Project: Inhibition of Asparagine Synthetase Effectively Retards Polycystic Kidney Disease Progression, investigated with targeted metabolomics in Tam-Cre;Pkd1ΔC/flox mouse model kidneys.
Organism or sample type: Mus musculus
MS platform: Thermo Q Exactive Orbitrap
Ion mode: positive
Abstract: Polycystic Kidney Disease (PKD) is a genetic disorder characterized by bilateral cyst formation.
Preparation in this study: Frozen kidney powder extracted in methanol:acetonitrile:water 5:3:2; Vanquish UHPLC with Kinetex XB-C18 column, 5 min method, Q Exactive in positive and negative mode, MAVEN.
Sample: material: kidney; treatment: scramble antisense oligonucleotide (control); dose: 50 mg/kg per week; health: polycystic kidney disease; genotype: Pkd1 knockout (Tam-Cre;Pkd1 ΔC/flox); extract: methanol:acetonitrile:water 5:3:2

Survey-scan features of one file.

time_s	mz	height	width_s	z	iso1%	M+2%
239	227.944	1.4e5	2	-	-	-
239	77.500	1.2e5	2	-	-	-
239	118.029	1.1e5	4	-	-	-
239	102.128	1.1e5	8	-	-	-
239	108.524	1.0e5	2	-	-	-
239	131.035	3.9e5	2	-	-	-
239	191.001	3.4e5	5	-	-	-
239	114.022	2.9e5	3	-	-	-
239	160.971	2.2e5	7	-	-	-
239	247.468	2.1e5	5	-	-	-
239	83.536	1.8e5	2	-	-	-
239	93.004	1.3e5	5	-	-	-
239	96.515	4.1e5	3	-	-	-
239	67.996	1.9e5	3	-	-	-
239	91.028	1.6e5	3	-	-	-
239	187.126	8.8e4	1	-	-	-
239	303.884	8.7e4	2	-	-	-
240	154.993	5.6e5	3	-	-	-
240	182.991	3.1e5	5	-	-	-
240	143.959	2.5e5	3	-	-	-
240	224.465	1.7e5	6	-	-	-
240	120.526	1.5e5	4	-	-	-
240	118.030	1.4e5	3	-	-	-
240	114.972	1.3e5	5	-	-	-
240	252.401	1.2e5	5	-	-	-
240	156.994	9.9e4	5	-	-	-
240	331.915	9.0e4	1	-	-	-
240	98.016	3.5e5	4	-	-	-
240	96.961	2.1e5	5	-	-	-
240	101.012	1.7e5	6	-	-	-
240	114.961	1.6e5	8	-	-	-
240	252.937	1.2e5	3	-	-	-
240	119.517	1.1e5	4	-	-	-
240	182.496	1.5e5	2	-	-	-
240	420.545	1.4e5	4	-	-	-
240	154.986	1.9e5	5	-	-	-
240	233.470	1.6e5	4	-	-	-
240	405.238	1.5e5	5	-	-	-
240	78.501	1.4e5	2	-	-	-
240	270.106	1.4e5	1	-	-	-
240	234.459	9.8e4	2	-	-	-
241	411.021	2.4e5	8	-	-	-
241	99.516	2.1e5	1	-	-	-
241	563.555	1.9e5	5	-	-	-
241	120.025	1.2e5	4	-	-	-
241	129.524	9.9e4	1	-	-	-
241	261.465	8.6e4	3	-	-	-
241	177.004	7.9e4	2	-	-	-
241	103.956	7.8e4	4	-	-	-
241	89.003	1.8e5	3	-	-	-
241	113.518	1.2e5	5	-	-	-
241	238.463	9.6e4	2	-	-	-
241	251.929	8.2e4	4	-	-	-
241	91.009	1.3e5	4	-	-	-
241	152.489	1.3e5	2	-	-	-
241	364.797	8.3e4	2	-	-	-
242	437.980	9.7e4	3	-	-	-
242	174.957	8.2e4	2	-	-	-
242	137.964	7.5e4	4	-	-	-
242	113.029	2.6e5	2	-	-	-
242	441.189	1.7e5	8	-	-	-
242	113.517	1.5e5	2	-	-	-
242	99.015	1.1e5	4	-	-	-
242	154.486	9.2e4	2	-	-	-
242	169.086	7.1e4	7	-	-	-
242	143.959	2.3e5	3	-	-	-
242	182.980	1.5e5	3	-	-	-
242	106.021	1.2e5	3	-	-	-
242	83.038	7.7e4	4	-	-	-
242	115.979	6.5e4	2	-	-	-
243	131.035	1.8e5	3	-	-	-
243	199.975	1.7e5	4	-	-	-
243	100.040	1.2e5	3	-	-	-
243	102.553	1.1e5	2	-	-	-
243	131.023	9.4e4	2	-	-	-
243	221.994	9.6e4	3	-	-	-
243	307.900	6.6e4	4	-	-	-
243	104.031	6.2e4	2	-	-	-
243	74.060	1.8e5	8	-	-	-
243	120.027	1.1e5	2	-	-	-
243	193.999	1.0e5	5	-	-	-
243	91.028	1.0e5	13	-	-	-
243	110.030	9.0e4	2	-	-	-
243	130.905	7.2e4	1	-	-	-
243	120.013	6.3e4	2	-	-	-
243	411.522	9.1e4	3	-	-	-
244	100.014	2.0e5	6	-	-	-
244	70.013	1.8e5	4	-	-	-
244	155.987	1.7e5	2	-	-	-
244	69.495	1.1e5	4	-	-	-
244	96.011	8.6e4	1	-	-	-
244	119.029	3.1e5	7	-	-	-
244	201.976	1.1e5	4	-	-	-
244	420.042	8.9e4	4	-	-	-
244	87.081	6.8e4	3	-	-	-
244	277.905	5.8e4	2	-	-	-
244	195.993	1.0e6	12	-	-	-
244	72.937	1.3e5	4	-	-	-
244	101.012	1.1e5	7	-	-	-
244	190.993	8.1e4	3	-	-	-
